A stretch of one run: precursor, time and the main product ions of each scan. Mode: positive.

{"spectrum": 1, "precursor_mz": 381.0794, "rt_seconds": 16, "msms": [[116.067, 1], [198.048, 1], [201.011, 2], [216.995, 1], [219.018, 1], [233.043, 1], [246.058, 1], [251.025, 1], [297.073, 1], [305.933, 1], [334.975, 1], [379.007, 1], [379.063, 1], [381.079, 100]]}

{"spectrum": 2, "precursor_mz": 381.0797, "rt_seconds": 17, "msms": [[116.070, 4], [129.997, 2], [145.004, 2], [175.117, 1], [184.976, 1], [191.043, 2], [193.037, 2], [219.027, 3], [221.118, 2], [231.002, 3], [268.042, 1], [268.981, 1], [289.005, 2], [289.854, 1], [381.079, 100]]}

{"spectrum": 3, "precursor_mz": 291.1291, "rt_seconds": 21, "msms": [[116.034, 10], [141.063, 8], [143.941, 8], [161.047, 8], [168.056, 10], [169.067, 9], [175.011, 10], [184.073, 12], [192.994, 10], [202.987, 9], [210.088, 8], [228.103, 8], [229.085, 11], [229.771, 8], [231.105, 10], [249.108, 11], [273.002, 6], [291.133, 100]]}

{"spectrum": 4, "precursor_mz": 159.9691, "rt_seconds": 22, "msms": [[81.034, 74], [82.983, 60], [91.049, 51], [106.940, 86], [106.994, 94], [113.965, 74], [114.048, 57], [118.933, 74], [123.084, 37], [124.027, 71], [141.085, 49], [141.956, 100], [143.119, 46], [143.917, 31], [144.104, 57], [145.950, 100], [150.092, 69]]}

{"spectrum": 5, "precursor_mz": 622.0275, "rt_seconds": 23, "msms": [[168.969, 4], [185.947, 3], [196.970, 5], [203.935, 3], [246.920, 4], [248.000, 3], [250.918, 3], [290.950, 6], [329.966, 5], [332.937, 7], [350.970, 4], [352.024, 5], [393.970, 4], [413.974, 13], [415.034, 4], [540.002, 9], [540.983, 3], [622.028, 100]]}

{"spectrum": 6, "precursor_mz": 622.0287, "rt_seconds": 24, "msms": [[188.955, 4], [212.917, 9], [221.939, 3], [228.902, 3], [229.922, 7], [245.934, 10], [271.913, 4], [289.924, 4], [322.895, 3], [415.981, 3], [431.905, 3], [456.004, 4], [476.019, 3], [477.960, 4], [478.029, 3], [539.998, 6], [602.015, 4], [622.028, 100]]}

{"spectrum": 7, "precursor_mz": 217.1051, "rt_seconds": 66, "msms": [[85.033, 6], [101.025, 6], [105.034, 13], [125.954, 5], [126.000, 5], [128.948, 6], [137.015, 7], [143.934, 5], [153.966, 8], [157.980, 5], [163.040, 8], [174.950, 6], [175.120, 6], [192.977, 6], [195.967, 6], [196.030, 6], [215.097, 5], [217.104, 100]]}

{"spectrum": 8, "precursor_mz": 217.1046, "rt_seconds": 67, "msms": [[97.990, 10], [128.995, 6], [137.022, 7], [161.000, 6], [176.938, 9], [181.987, 13], [198.122, 7], [217.106, 100]]}

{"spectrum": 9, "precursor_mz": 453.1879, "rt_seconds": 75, "msms": [[105.033, 6], [117.066, 4], [147.042, 5], [160.072, 5], [202.086, 6], [203.981, 6], [205.133, 16], [215.993, 4], [236.987, 4], [241.887, 5], [252.940, 4], [289.056, 4], [337.050, 5], [370.841, 4], [410.197, 5], [429.041, 4], [450.063, 4], [453.187, 100]]}

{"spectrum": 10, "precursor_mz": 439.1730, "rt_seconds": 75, "msms": [[114.108, 9], [127.041, 8], [148.075, 16], [160.076, 66], [184.073, 9], [190.086, 10], [200.071, 8], [223.068, 8], [256.096, 9], [267.049, 10], [271.996, 8], [274.103, 10], [298.123, 9], [366.991, 11], [379.052, 10], [390.130, 10], [408.122, 11], [439.173, 100]]}

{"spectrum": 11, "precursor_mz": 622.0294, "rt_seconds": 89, "msms": [[126.007, 6], [145.018, 5], [177.053, 8], [182.964, 5], [210.096, 4], [212.917, 4], [227.946, 5], [234.025, 4], [248.911, 6], [362.963, 4], [400.985, 4], [413.993, 10], [415.977, 5], [455.995, 10], [477.994, 5], [540.007, 7], [603.236, 4], [622.029, 100]]}

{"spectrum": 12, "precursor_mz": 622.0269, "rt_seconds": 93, "msms": [[117.030, 11], [147.039, 4], [174.033, 5], [177.056, 8], [225.936, 4], [229.067, 5], [243.941, 9], [269.916, 4], [289.933, 9], [292.948, 4], [391.993, 4], [411.984, 5], [413.981, 12], [455.991, 9], [468.116, 6], [540.006, 14], [541.006, 6], [622.029, 100]]}

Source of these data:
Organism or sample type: Citrus sinensis
Instrument: maXis 4G
Run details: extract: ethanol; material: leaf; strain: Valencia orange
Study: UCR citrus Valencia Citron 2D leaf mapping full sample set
